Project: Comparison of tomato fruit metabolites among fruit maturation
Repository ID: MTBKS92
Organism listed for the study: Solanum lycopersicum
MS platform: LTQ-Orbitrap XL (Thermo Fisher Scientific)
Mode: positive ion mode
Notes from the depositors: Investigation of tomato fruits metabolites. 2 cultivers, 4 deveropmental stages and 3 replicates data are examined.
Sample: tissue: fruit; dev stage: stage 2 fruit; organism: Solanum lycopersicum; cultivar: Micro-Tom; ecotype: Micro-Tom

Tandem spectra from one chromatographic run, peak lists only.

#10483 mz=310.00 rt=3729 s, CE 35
267.75 / 3%; 309.69 / 100%

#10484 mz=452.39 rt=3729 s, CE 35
238.80 / 11%; 434.85 / 100%

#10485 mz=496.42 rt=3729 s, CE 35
282.84 / 40%; 478.77 / 100%

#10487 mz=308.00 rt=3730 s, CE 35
265.73 / 3%; 307.68 / 100%

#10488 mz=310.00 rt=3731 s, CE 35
267.67 / 3%; 309.71 / 100%

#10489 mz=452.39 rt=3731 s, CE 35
238.82 / 12%; 434.82 / 100%

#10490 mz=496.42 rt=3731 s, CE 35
282.36 / 3%; 282.97 / 45%; 478.18 / 14%; 478.86 / 100%

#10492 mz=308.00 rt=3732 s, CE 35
265.61 / 2%; 307.70 / 100%

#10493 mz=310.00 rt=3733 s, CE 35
267.69 / 2%; 309.67 / 100%

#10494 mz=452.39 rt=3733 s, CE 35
238.83 / 13%; 434.34 / 16%; 434.97 / 100%

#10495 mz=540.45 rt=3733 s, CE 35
326.89 / 37%; 522.76 / 38%; 534.66 / 100%; 535.87 / 2%

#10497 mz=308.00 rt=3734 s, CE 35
265.76 / 3%; 307.72 / 100%

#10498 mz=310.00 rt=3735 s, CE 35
267.74 / 3%; 309.68 / 100%

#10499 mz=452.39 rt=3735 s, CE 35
238.87 / 12%; 434.81 / 100%; 452.00 / 4%

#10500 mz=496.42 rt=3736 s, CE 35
282.90 / 53%; 478.24 / 13%; 478.85 / 100%

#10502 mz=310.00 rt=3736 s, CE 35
267.68 / 2%; 281.85 / 1%; 309.72 / 100%

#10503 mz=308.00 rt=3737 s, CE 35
265.78 / 2%; 307.72 / 100%

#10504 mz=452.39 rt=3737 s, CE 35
238.79 / 10%; 434.81 / 100%

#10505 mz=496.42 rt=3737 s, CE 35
282.93 / 47%; 478.79 / 100%

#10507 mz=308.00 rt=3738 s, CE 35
265.64 / 2%; 307.67 / 100%

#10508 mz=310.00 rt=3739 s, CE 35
267.64 / 3%; 309.70 / 100%

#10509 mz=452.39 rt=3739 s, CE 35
238.90 / 15%; 434.24 / 15%; 434.87 / 100%

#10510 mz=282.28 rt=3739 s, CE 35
247.04 / 1%; 265.05 / 2%; 281.99 / 100%

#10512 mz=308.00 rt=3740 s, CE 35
265.69 / 2%; 307.75 / 100%

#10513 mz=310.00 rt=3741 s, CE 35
267.62 / 3%; 309.75 / 100%

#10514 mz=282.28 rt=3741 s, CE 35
265.02 / 2%; 281.97 / 100%

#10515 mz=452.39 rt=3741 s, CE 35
238.83 / 14%; 434.83 / 100%

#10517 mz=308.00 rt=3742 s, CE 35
265.67 / 3%; 307.72 / 100%

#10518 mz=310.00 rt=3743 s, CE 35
267.70 / 3%; 291.86 / 1%; 309.68 / 100%

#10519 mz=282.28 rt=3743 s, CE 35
246.96 / 1%; 264.96 / 2%; 281.95 / 100%
